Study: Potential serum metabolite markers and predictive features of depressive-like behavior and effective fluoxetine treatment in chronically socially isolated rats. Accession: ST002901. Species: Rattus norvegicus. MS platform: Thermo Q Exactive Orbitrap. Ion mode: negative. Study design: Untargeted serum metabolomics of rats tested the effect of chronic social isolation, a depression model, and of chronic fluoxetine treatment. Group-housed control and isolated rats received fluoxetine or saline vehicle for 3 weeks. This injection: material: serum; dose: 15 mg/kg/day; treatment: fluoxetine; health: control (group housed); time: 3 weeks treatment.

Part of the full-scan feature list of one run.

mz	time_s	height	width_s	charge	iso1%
95.026	1226	1.8e4	43	-	-
330.996	1226	1.7e4	59	-	-
233.930	1226	8.3e3	262	-	-
398.983	1226	7.9e3	86	-	-
146.026	1229	9.4e3	20	-	-
89.047	1236	5.2e4	30	-	-
116.908	1239	2.1e5	43	-	-
122.034	1242	1.3e4	438	-	-
103.921	1242	8.2e3	156	-	-
160.843	1246	3.7e5	66	-	-
110.001	1246	8.0e3	73	-	-
101.982	1249	1.5e4	348	-	-
176.926	1249	8.3e3	175	-	-
116.908	1252	2.3e5	46	-	-
92.976	1252	1.3e5	834	-	-
89.003	1252	5.4e4	20	-	-
89.035	1252	2.7e4	53	-	-
162.840	1256	4.6e5	126	-	-
129.057	1256	3.2e5	33	-	-
118.905	1256	2.2e5	46	-	-
130.931	1256	6.6e4	609	-	-
135.031	1256	3.3e4	296	-	-
316.948	1256	2.6e4	146	-	-
103.953	1256	9.4e3	73	-	-
89.047	1259	5.3e4	17	-	-
129.021	1259	2.0e4	20	-	-
61.988	1266	4.5e5	30	-	-
112.992	1269	1.4e4	26	-	-
90.934	1272	1.2e4	182	-	-
61.988	1275	4.7e5	20	-	-
86.000	1275	1.3e5	33	-	-
89.016	1282	3.7e4	27	-	-
346.968	1282	8.7e3	196	-	-
77.016	1285	1.5e4	33	-	-
89.003	1289	5.3e4	76	-	-
148.920	1289	1.3e4	50	-	-
221.013	1289	9.3e3	206	-	-
92.038	1292	1.1e4	30	-	-
199.888	1292	9.7e3	139	-	-
176.844	1292	9.5e3	43	-	-
